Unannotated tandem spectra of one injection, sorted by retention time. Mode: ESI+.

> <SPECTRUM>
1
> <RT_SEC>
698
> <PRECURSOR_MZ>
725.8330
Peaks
(725.832, 100) (724.251, 6) (724.003, 6) (679.468, 5) (621.412, 5)
(563.375, 7) (525.347, 5) (496.831, 5) (496.330, 7) (467.307, 6)
(447.291, 8) (438.295, 9) (409.264, 6) (380.249, 5) (226.955, 5)
(175.137, 8) (117.096, 6) (87.050, 16)
$$$$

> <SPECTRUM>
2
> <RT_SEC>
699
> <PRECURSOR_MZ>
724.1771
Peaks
(679.457, 74) (621.416, 38) (563.374, 41) (505.337, 56) (467.808, 33)
(467.307, 45) (447.293, 47) (409.268, 50) (389.251, 37) (371.245, 32)
(351.226, 32) (226.951, 34) (203.129, 32) (186.126, 40) (175.135, 54)
(157.106, 35) (117.095, 75) (87.048, 100)
$$$$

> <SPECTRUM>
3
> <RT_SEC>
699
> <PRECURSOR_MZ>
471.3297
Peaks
(471.329, 100) (469.385, 4)
$$$$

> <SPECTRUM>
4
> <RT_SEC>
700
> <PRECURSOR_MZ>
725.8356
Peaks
(725.833, 100) (724.259, 8) (563.374, 5) (525.353, 6) (505.333, 6)
(496.829, 4) (496.332, 8) (467.810, 7) (467.320, 4) (447.296, 7)
(438.792, 5) (438.288, 9) (409.269, 6) (226.957, 7) (186.127, 5)
(175.136, 7) (117.096, 8) (87.050, 5)
$$$$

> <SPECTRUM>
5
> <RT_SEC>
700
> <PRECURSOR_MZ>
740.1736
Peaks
(740.175, 100) (738.510, 25) (737.505, 9) (736.742, 7) (736.449, 9)
(563.379, 7) (496.328, 8) (489.325, 7) (460.311, 7) (447.291, 7)
(438.288, 12) (409.775, 8) (389.251, 9) (375.221, 7) (352.842, 7)
(226.954, 8) (175.135, 9) (87.049, 10)
$$$$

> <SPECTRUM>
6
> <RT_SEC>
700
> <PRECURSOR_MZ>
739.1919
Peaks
(737.500, 78) (736.453, 100) (735.445, 60) (723.487, 31) (679.469, 59)
(621.414, 51) (554.367, 32) (547.371, 50) (525.358, 49) (389.254, 43)
(380.248, 33) (371.243, 40) (233.175, 39) (226.952, 49) (200.954, 31)
(175.138, 48) (157.110, 32) (117.095, 50)
$$$$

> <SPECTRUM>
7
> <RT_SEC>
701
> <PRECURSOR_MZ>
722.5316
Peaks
(679.460, 49) (621.422, 75) (612.417, 46) (563.372, 48) (525.357, 49)
(496.334, 82) (467.307, 79) (447.295, 100) (438.787, 54) (438.295, 67)
(409.269, 64) (389.254, 60) (233.180, 38) (226.954, 50) (203.133, 44)
(158.968, 38) (117.095, 69) (87.049, 87)
$$$$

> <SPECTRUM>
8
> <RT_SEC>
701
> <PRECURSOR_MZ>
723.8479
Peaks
(679.466, 48) (621.420, 49) (563.376, 55) (525.863, 45) (525.352, 47)
(505.336, 54) (496.327, 53) (467.315, 59) (447.291, 100) (438.789, 53)
(438.290, 95) (389.256, 68) (380.248, 57) (351.231, 46) (226.953, 53)
(175.137, 48) (117.096, 69) (87.050, 79)
$$$$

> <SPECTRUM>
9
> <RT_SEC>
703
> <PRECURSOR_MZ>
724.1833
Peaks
(679.465, 49) (621.417, 59) (554.375, 58) (525.350, 60) (505.339, 53)
(496.320, 46) (467.312, 57) (447.293, 78) (438.289, 68) (409.269, 55)
(389.251, 62) (380.245, 65) (351.227, 59) (233.180, 44) (226.957, 49)
(186.127, 53) (117.096, 100) (87.050, 54)
$$$$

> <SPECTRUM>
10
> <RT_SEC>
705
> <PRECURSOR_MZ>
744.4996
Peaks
(744.500, 100) (742.511, 4) (741.508, 4) (741.175, 12) (740.849, 18)
(728.829, 6) (726.177, 11) (725.840, 17) (725.500, 12) (475.294, 4)
(394.252, 4) (261.176, 4) (226.955, 4) (203.131, 7) (200.126, 8)
(186.131, 5) (117.095, 6) (87.049, 13)
$$$$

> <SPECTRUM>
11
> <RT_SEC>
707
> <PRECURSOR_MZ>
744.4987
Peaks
(744.499, 100) (742.505, 7) (741.492, 4) (741.184, 13) (740.840, 9)
(729.172, 6) (726.172, 7) (725.837, 8) (725.497, 14) (724.248, 4)
(554.380, 5) (417.255, 6) (258.167, 4) (229.146, 7) (226.956, 9)
(203.132, 11) (200.122, 7) (87.050, 22)
$$$$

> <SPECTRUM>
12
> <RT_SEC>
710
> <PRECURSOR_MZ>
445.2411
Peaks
(445.243, 100) (443.338, 20) (443.298, 14) (400.246, 4) (399.236, 24)
(341.198, 5) (176.072, 10) (175.040, 13)
$$$$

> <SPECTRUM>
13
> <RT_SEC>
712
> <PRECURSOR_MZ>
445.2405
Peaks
(445.241, 100) (443.332, 14) (443.299, 17) (399.235, 35) (353.234, 5)
(176.068, 6) (175.036, 12) (158.967, 6) (90.980, 8)
$$$$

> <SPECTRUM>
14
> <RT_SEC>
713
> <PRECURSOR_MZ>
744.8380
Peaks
(744.838, 100) (741.487, 6) (725.817, 6) (725.491, 8) (724.247, 6)
(707.459, 7) (679.466, 6) (496.333, 8) (467.310, 8) (447.290, 7)
(438.796, 5) (438.296, 8) (409.270, 6) (389.256, 8) (233.177, 9)
(226.953, 10) (175.138, 8) (87.050, 15)
$$$$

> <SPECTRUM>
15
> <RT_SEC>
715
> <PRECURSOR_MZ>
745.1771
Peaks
(745.174, 100) (742.757, 6) (621.405, 6) (583.393, 6) (505.340, 7)
(467.814, 8) (467.306, 8) (447.295, 7) (438.288, 8) (409.273, 11)
(389.249, 6) (380.242, 6) (313.198, 6) (226.952, 7) (215.145, 7)
(186.127, 9) (99.085, 6) (87.048, 15)
$$$$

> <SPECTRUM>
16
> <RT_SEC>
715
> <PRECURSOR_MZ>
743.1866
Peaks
(740.763, 47) (740.501, 56) (740.020, 47) (739.763, 62) (739.508, 49)
(737.499, 55) (679.454, 41) (563.374, 45) (554.878, 38) (525.352, 63)
(447.290, 42) (438.291, 100) (409.268, 58) (390.259, 41) (175.135, 83)
(158.970, 42) (117.093, 74) (87.050, 65)
$$$$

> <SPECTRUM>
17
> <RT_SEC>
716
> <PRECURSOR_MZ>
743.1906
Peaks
(741.496, 41) (739.990, 42) (739.757, 42) (739.503, 77) (737.496, 43)
(729.161, 59) (724.251, 58) (621.417, 49) (563.375, 54) (505.335, 53)
(496.328, 44) (467.313, 100) (447.295, 44) (438.286, 62) (389.251, 39)
(226.956, 56) (117.094, 83) (87.049, 99)
$$$$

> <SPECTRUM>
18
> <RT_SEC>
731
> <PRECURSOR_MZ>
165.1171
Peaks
(148.092, 22) (147.098, 8) (125.078, 6) (124.091, 74) (123.097, 7)
(108.064, 5) (107.065, 100) (66.040, 12)
$$$$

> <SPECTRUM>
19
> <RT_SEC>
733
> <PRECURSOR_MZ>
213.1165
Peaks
(213.117, 100) (198.094, 4) (173.095, 15)
$$$$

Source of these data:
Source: Mus musculus
MS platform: impact
Treatment: Trypanosoma cruzi infection (CL+Luc)
Method: LC-MS C18 positive ESI, maXis Impact
Material: feces
Latitude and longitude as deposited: 32.84 N, 117.26 W
Extract: 50% methanol
Time: day 14 post-infection
Infection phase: post
Health: Chagas disease (infected)
Keywords: Chagas, fecal, Trypanosoma cruzi
